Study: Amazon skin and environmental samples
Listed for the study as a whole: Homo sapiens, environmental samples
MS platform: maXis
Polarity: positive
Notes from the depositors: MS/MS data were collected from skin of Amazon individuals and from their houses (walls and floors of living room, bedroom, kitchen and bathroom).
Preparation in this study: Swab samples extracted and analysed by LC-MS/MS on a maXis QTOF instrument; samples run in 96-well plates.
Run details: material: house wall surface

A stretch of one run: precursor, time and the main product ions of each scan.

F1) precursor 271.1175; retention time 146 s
mzs = np.array([99.047, 128.079, 135.120, 139.041, 139.078, 187.076, 228.113, 235.129, 265.037, 271.117])
intensities = np.array([37, 23, 27, 38, 23, 23, 23, 24, 22, 100])

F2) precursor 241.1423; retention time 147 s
mzs = np.array([83.047, 95.051, 119.086, 157.011, 163.112, 176.107, 180.046, 223.133, 224.100, 241.141])
intensities = np.array([24, 17, 25, 21, 21, 17, 18, 21, 17, 100])

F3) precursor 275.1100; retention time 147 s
mzs = np.array([109.104, 123.127, 139.081, 205.082, 213.113, 217.106, 221.131, 257.141, 263.082, 275.110])
intensities = np.array([15, 15, 18, 15, 21, 16, 16, 32, 21, 100])

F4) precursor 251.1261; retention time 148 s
mzs = np.array([89.062, 145.099, 148.040, 153.055, 191.111, 194.126, 208.099, 233.075, 235.124, 251.124])
intensities = np.array([6, 6, 6, 6, 6, 6, 6, 9, 6, 100])

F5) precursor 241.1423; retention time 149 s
mzs = np.array([95.085, 99.045, 125.095, 127.074, 135.080, 183.097, 193.049, 207.141, 223.133, 241.141])
intensities = np.array([71, 57, 44, 48, 57, 46, 70, 54, 50, 100])

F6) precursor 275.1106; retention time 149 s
mzs = np.array([137.101, 161.140, 203.122, 205.085, 219.134, 229.083, 256.116, 259.122, 259.155, 275.110])
intensities = np.array([22, 22, 24, 21, 20, 21, 20, 21, 20, 100])

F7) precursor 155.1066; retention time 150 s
mzs = np.array([81.073, 95.085, 108.093, 109.064, 109.101, 126.065, 129.055, 133.065, 137.062, 155.104])
intensities = np.array([26, 30, 28, 24, 24, 25, 27, 25, 25, 100])

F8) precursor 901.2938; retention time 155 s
mzs = np.array([139.038, 253.073, 271.083, 273.078, 291.086, 292.090, 347.135, 405.116, 423.130, 424.135])
intensities = np.array([13, 8, 14, 8, 100, 32, 14, 7, 31, 12])

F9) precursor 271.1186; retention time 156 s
mzs = np.array([123.046, 202.081, 211.092, 212.071, 226.095, 228.116, 237.106, 254.159, 255.122, 271.119])
intensities = np.array([6, 5, 6, 5, 6, 23, 7, 6, 6, 100])

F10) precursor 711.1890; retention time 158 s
mzs = np.array([139.037, 163.038, 231.066, 247.060, 275.067, 289.070, 291.083, 423.132, 579.147, 711.184])
intensities = np.array([50, 66, 45, 54, 46, 80, 100, 50, 69, 48])

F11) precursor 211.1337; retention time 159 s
mzs = np.array([95.051, 99.044, 99.083, 109.065, 133.100, 135.080, 149.025, 153.091, 195.101, 211.138])
intensities = np.array([48, 54, 37, 42, 48, 36, 34, 54, 44, 100])

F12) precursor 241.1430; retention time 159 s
mzs = np.array([99.043, 109.066, 121.102, 125.097, 181.082, 207.137, 223.133, 223.169, 225.149, 241.139])
intensities = np.array([25, 19, 18, 32, 18, 18, 33, 17, 28, 100])
